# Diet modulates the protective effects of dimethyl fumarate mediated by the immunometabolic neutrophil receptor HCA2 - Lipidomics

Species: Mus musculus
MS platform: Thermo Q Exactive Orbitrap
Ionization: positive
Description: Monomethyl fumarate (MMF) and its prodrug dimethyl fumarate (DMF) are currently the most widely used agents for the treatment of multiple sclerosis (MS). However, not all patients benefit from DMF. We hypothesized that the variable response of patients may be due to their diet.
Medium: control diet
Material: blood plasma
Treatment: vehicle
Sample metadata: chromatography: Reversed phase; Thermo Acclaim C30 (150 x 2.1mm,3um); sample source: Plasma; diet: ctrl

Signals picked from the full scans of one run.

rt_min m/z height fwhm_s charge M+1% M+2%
6.05 1031.6806 1.5e5 38 1 53 -
6.08 822.5674 1.1e6 22 1 55 -
6.08 665.4972 2.0e5 25 - - -
6.10 1017.0056 1.8e5 32 - - -
6.13 780.5558 6.5e5 13 1 46 -
6.13 475.2984 2.7e5 8 1 30 -
6.18 987.6543 2.1e5 49 - - -
6.18 468.3845 1.6e5 8 1 36 -
6.22 1002.6629 2.1e5 51 1 52 -
6.22 598.4330 1.9e5 9 1 36 -
6.22 1017.3400 1.6e5 40 1 58 -
6.25 625.3701 5.2e5 9 1 35 7
6.25 776.5813 4.2e5 13 1 44 9
6.25 661.5294 2.0e5 11 1 38 -
6.25 806.5719 1.8e5 19 1 48 -
6.27 606.4775 3.6e5 9 1 37 -
6.27 650.4416 1.8e5 9 1 36 -
6.29 852.5560 7.3e5 13 1 57 -
6.29 774.5659 6.8e5 23 1 45 -
6.32 987.9893 2.0e5 37 1 45 -
6.32 973.3139 2.0e5 38 - - -
6.32 1002.3302 2.0e5 37 1 59 22
6.32 957.9695 1.5e5 44 1 81 -
6.35 958.6378 2.1e5 43 - - -
6.37 585.4135 6.2e5 9 1 38 8
6.37 943.9625 2.1e5 32 - - -
6.39 1138.7588 6.5e5 9 1 81 29
6.39 1159.6876 5.1e5 9 1 76 38
6.39 686.1835 4.5e5 10 1 58 45
6.39 1143.7136 3.8e5 10 1 83 29
6.39 597.4134 2.4e5 10 1 34 -
6.39 972.6447 1.7e5 44 - - -
6.39 850.2537 1.5e5 9 1 76 64
6.44 691.5396 4.6e5 11 1 40 10
6.44 752.5238 3.2e5 16 1 51 -
6.44 640.4562 1.7e5 9 1 43 -
6.47 972.9794 2.2e5 37 - - -
6.47 655.4917 2.1e5 16 1 38 9
6.49 856.5138 4.9e5 11 1 53 -
6.49 626.2162 2.5e5 9 1 57 36
6.49 958.3037 2.4e5 37 - - -
6.49 847.6912 1.8e5 11 1 51 -
6.49 687.5444 1.6e5 18 1 42 -
6.51 576.4661 3.2e5 9 1 35 -
6.51 620.4302 2.1e5 9 1 35 -
6.51 943.2930 1.5e5 52 3 154 -
6.59 828.5547 4.1e6 15 1 52 -
6.59 592.4705 8.2e5 13 1 32 8
6.59 850.5369 5.6e5 15 1 51 -
6.61 594.4496 1.6e6 13 1 35 7
6.61 447.3443 3.8e5 29 1 28 -
6.64 717.5547 1.9e6 12 1 41 10
6.64 739.5366 5.1e5 12 1 39 -
6.64 616.4317 3.7e5 12 1 34 -
6.64 725.5597 2.6e5 13 1 47 13
6.66 567.4385 2.7e5 14 1 39 -
6.66 1472.8276 1.8e5 10 1 86 50
6.69 620.4918 3.2e5 11 - - -
6.69 664.4559 1.7e5 12 1 35 -
6.71 1283.7453 1.9e5 12 1 75 27
6.74 566.4542 1.5e6 14 1 30 5
6.74 469.3284 3.7e5 10 1 31 -
6.74 1261.7627 3.2e5 9 1 67 26
6.74 588.4360 2.4e5 15 1 39 -
6.74 1215.7687 1.7e5 10 - - -
6.74 844.6055 1.6e5 11 1 38 -
6.76 878.5691 4.1e6 12 1 57 20
6.76 728.5226 5.8e5 24 1 37 12
6.76 900.5522 5.5e5 15 1 66 20
6.76 801.5870 4.6e5 17 - - -
6.76 816.5515 2.3e5 31 1 55 -
6.79 854.4952 2.1e5 11 1 86 -
6.79 876.4760 1.8e5 11 1 81 32
6.81 832.5117 7.2e5 11 1 61 20
6.84 599.4272 1.2e6 9 1 34 8
6.84 824.5774 7.2e5 32 - - -
6.84 802.5942 7.1e5 22 1 46 -
6.84 640.4543 1.7e5 8 - - -
6.87 817.6406 3.9e5 13 1 48 15
6.87 846.5610 1.6e5 37 1 46 -
6.89 772.5479 9.0e5 16 1 48 -
6.89 623.5020 5.1e5 27 - - -
6.89 469.3640 4.3e5 12 1 32 -
6.89 905.5119 2.0e5 25 1 59 -
6.92 675.5422 7.9e6 12 1 43 10
6.92 697.5241 2.9e6 12 1 41 12
6.92 765.5114 3.3e5 12 - - -
6.95 800.5183 2.1e6 14 1 51 -
6.95 597.4857 4.9e5 11 1 50 -
6.95 512.4662 4.3e5 16 1 45 -
6.95 868.5060 3.7e5 12 1 59 -
6.95 794.5301 2.2e5 20 - - -
6.95 901.4827 2.1e5 10 1 49 -
6.95 879.4951 1.8e5 6 - - -
6.95 1536.8813 1.7e5 9 - - -
6.97 810.5264 6.0e5 9 1 57 -
6.97 788.5445 4.8e5 9 1 50 -
6.97 808.5837 3.0e5 14 - - -
6.97 1074.4849 2.5e5 15 1 48 -
6.97 878.5148 1.9e5 6 - - -
